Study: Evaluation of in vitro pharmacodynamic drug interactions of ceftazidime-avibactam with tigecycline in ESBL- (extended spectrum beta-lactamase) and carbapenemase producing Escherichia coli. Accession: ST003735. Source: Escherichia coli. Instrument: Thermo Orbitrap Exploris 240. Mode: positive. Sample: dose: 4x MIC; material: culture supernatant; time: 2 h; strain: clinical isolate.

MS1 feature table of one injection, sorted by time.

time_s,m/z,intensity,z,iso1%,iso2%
2,132.065,2.5e6,-,-,-
3,60.044,1.1e6,-,-,-
5,86.096,4.1e6,-,-,-
5,72.081,2.3e6,-,-,-
6,130.050,1.2e6,-,-,-
8,118.086,3.5e6,-,-,-
9,117.074,1.4e6,-,-,-
11,90.055,2.9e6,-,-,-
11,72.081,2.1e6,-,-,-
14,130.050,1.2e6,-,-,-
14,100.076,7.4e5,-,-,-
15,86.096,3.9e6,-,-,-
15,60.044,1.1e6,-,-,-
15,74.060,6.0e5,-,-,-
16,104.070,1.3e6,-,-,-
16,130.050,1.2e6,-,-,-
18,150.058,3.1e6,-,-,-
19,166.086,5.6e6,-,-,-
19,132.065,2.6e6,-,-,-
22,166.086,5.4e6,-,-,-
22,60.044,1.1e6,-,-,-
22,76.039,9.0e5,-,-,-
23,118.086,3.3e6,-,-,-
27,132.102,7.5e6,-,-,-
27,150.058,3.0e6,-,-,-
27,90.055,2.9e6,-,-,-
27,130.050,1.3e6,-,-,-
27,104.070,1.2e6,-,-,-
28,106.050,7.8e5,-,-,-
28,86.096,4.1e6,-,-,-
28,60.044,1.2e6,-,-,-
31,104.070,1.2e6,-,-,-
32,86.096,3.9e6,-,-,-
32,72.081,2.3e6,-,-,-
33,130.050,1.2e6,-,-,-
36,132.065,2.5e6,-,-,-
36,104.070,1.2e6,-,-,-
39,90.055,2.9e6,-,-,-
39,132.065,2.5e6,-,-,-
39,60.044,1.2e6,-,-,-
40,72.081,2.3e6,-,-,-
41,708.510,2.4e6,1,48,12
41,778.515,6.5e5,1,48,-
42,530.347,8.0e5,1,36,-
42,654.331,7.3e5,1,37,-
43,485.289,5.7e6,1,30,11
43,226.180,5.5e6,1,15,-
43,502.316,4.8e6,1,34,-
43,244.191,2.6e6,1,15,-
43,209.153,1.8e6,1,16,-
43,336.326,1.5e6,1,22,-
43,173.132,1.4e6,1,12,-
43,198.185,1.1e6,-,-,-
43,191.143,1.1e6,1,13,-
43,333.300,9.5e5,-,-,-
43,208.169,8.9e5,-,-,-
43,408.308,8.8e5,-,-,-
43,507.271,8.3e5,1,44,-
43,193.158,7.7e5,-,-,-
43,570.457,6.6e5,1,28,-
43,175.148,6.3e5,-,-,-
43,163.148,6.3e5,-,-,-
44,504.323,1.6e6,1,26,-
44,354.336,1.1e6,1,24,-
44,352.321,1.0e6,1,31,-
44,350.326,1.0e6,-,-,-
44,406.243,8.8e5,-,-,-
44,318.240,8.7e5,-,-,-
44,424.363,8.2e5,1,27,-
44,468.389,7.9e5,1,21,-
44,475.297,7.5e5,-,-,-
44,512.415,7.3e5,1,28,-
44,482.405,6.9e5,1,39,-
44,526.431,6.8e5,1,34,-
44,556.441,6.8e5,1,34,-
45,536.165,4.7e6,1,39,25
45,296.258,4.6e6,1,21,-
45,280.263,4.4e6,1,17,-
45,432.238,3.0e6,1,24,-
45,268.227,1.7e6,1,17,-
45,685.434,1.0e6,1,48,14
45,437.193,7.9e5,-,-,-
45,334.235,6.6e5,-,-,-
46,326.378,7.7e6,1,21,3
46,387.193,4.4e6,1,22,-
46,294.243,1.7e6,1,21,-
46,314.269,9.7e5,-,-,-
46,312.253,9.6e5,1,17,51
46,336.251,8.2e5,-,-,-
46,322.158,7.5e5,-,-,-
47,313.248,2.7e6,1,18,-
47,298.274,2.3e6,1,19,-
47,472.301,1.7e6,1,23,-
47,316.284,1.5e6,1,21,-
47,494.283,9.9e5,-,-,-
47,292.227,7.2e5,-,-,-
47,252.232,6.4e5,-,-,-
48,299.233,3.5e6,1,16,-
48,347.233,2.3e6,1,20,-
48,333.217,2.2e6,1,22,-
